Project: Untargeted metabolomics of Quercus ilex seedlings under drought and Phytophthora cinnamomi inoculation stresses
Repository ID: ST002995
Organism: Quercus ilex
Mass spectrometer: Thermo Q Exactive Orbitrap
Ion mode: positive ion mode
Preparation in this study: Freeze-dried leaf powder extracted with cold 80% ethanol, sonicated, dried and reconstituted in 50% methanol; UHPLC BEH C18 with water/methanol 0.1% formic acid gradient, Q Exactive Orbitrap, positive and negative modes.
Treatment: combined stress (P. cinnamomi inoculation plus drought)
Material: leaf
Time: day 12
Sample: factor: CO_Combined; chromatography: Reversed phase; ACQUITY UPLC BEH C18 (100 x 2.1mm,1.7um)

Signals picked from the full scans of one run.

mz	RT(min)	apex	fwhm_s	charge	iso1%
196.003	0.14	3.4e6	23	-	-
116.986	0.20	2.9e6	13	-	-
167.971	0.20	2.5e6	23	-	-
118.086	0.23	6.5e6	23	1	6
104.963	0.36	3.4e6	23	-	-
184.985	0.36	3.4e6	23	1	6
132.958	0.36	3.3e6	3	-	-
161.969	0.36	3.1e6	23	1	3
175.985	0.36	2.4e6	22	-	-
150.969	0.36	2.3e6	3	-	-
118.979	0.36	1.5e6	23	-	-
164.984	0.36	1.3e6	4	-	-
191.972	0.37	4.0e6	3	-	-
141.958	0.37	3.4e6	2	-	-
116.972	0.37	1.9e6	22	-	-
159.969	0.37	1.4e6	2	-	-
205.987	0.37	1.3e6	3	-	-
86.992	0.38	7.4e6	1	-	-
190.989	0.38	2.0e6	3	-	-
198.985	0.38	1.2e7	2	-	-
184.969	0.38	1.0e7	2	-	-
121.007	0.38	1.0e7	2	-	-
129.019	0.38	8.0e6	1	-	-
139.018	0.38	6.6e6	2	-	-
202.980	0.38	4.6e6	1	-	-
153.033	0.38	4.3e6	3	-	-
93.012	0.38	4.2e6	2	-	-
167.013	0.38	4.0e6	2	-	-
216.995	0.38	3.7e6	1	-	-
170.990	0.38	3.3e6	2	-	-
135.023	0.38	2.5e6	2	-	-
181.028	0.38	2.3e6	2	-	-
185.006	0.38	2.2e6	1	-	-
163.018	0.38	2.1e6	3	-	-
186.967	0.38	2.1e6	1	-	-
156.974	0.38	1.8e6	1	-	-
207.985	0.38	1.3e6	2	-	-
206.993	0.39	4.4e6	3	-	-
284.970	0.39	4.4e6	2	1	27
200.982	0.39	1.5e6	3	-	-
300.986	0.39	1.3e6	2	-	-
270.955	0.39	3.1e6	2	-	-
192.977	0.39	2.7e6	4	-	-
122.081	0.39	1.5e6	2	-	-
77.008	0.39	1.4e6	1	-	-
73.013	0.40	6.6e6	2	-	-
174.061	0.40	3.2e6	3	-	-
177.007	0.40	1.6e6	3	-	-
403.937	0.40	1.3e6	2	-	-
163.987	0.40	7.4e6	3	-	-
129.003	0.40	7.3e6	2	-	-
115.024	0.40	6.8e6	2	-	-
249.936	0.40	4.8e6	2	1	13
109.034	0.40	4.6e6	3	-	-
174.024	0.40	3.1e6	3	-	-
144.981	0.40	2.6e6	2	-	-
416.951	0.40	2.5e6	2	1	38
312.920	0.40	2.4e6	2	-	-
124.973	0.40	2.1e6	2	-	-
152.036	0.40	2.0e6	3	-	-
108.962	0.40	1.9e6	2	-	-
116.037	0.40	1.9e6	3	-	-
260.994	0.40	1.8e6	2	-	-
112.967	0.40	1.6e6	2	-	-
240.953	0.40	1.4e6	2	-	-
318.984	0.40	1.3e6	2	-	-
286.958	0.41	1.1e7	3	-	-
248.976	0.41	1.0e7	2	1	16
160.045	0.41	1.0e7	3	1	12
152.046	0.41	9.9e6	3	-	-
166.025	0.41	6.9e6	2	1	13
135.956	0.41	5.0e6	2	-	-
236.994	0.41	4.9e6	2	-	-
330.931	0.41	4.1e6	2	1	28
162.030	0.41	3.8e6	3	-	-
88.952	0.41	3.6e6	2	-	-
170.030	0.41	3.4e6	2	-	-
239.966	0.41	3.4e6	2	-	-
344.946	0.41	3.2e6	2	1	20
401.939	0.41	3.2e6	3	-	-
249.045	0.41	3.1e6	2	-	-
414.954	0.41	3.1e6	2	-	-
262.992	0.41	3.0e6	2	-	-
70.998	0.41	2.6e6	2	-	-
155.029	0.41	2.4e6	3	-	-
124.024	0.41	2.4e6	2	-	-
157.015	0.41	2.2e6	3	-	-
332.963	0.41	2.0e6	2	-	-
415.955	0.41	1.9e6	2	-	-
498.906	0.41	1.9e6	2	-	-
468.913	0.41	1.7e6	2	-	-
497.909	0.41	1.7e6	2	-	-
138.989	0.41	1.7e6	2	-	-
284.925	0.41	1.6e6	2	-	-
400.903	0.41	1.6e6	2	-	-
177.966	0.41	1.5e6	2	-	-
346.979	0.41	1.4e6	2	-	-
86.025	0.41	1.4e6	2	-	-
75.011	0.41	1.3e6	2	-	-
74.014	0.41	1.3e6	2	-	-
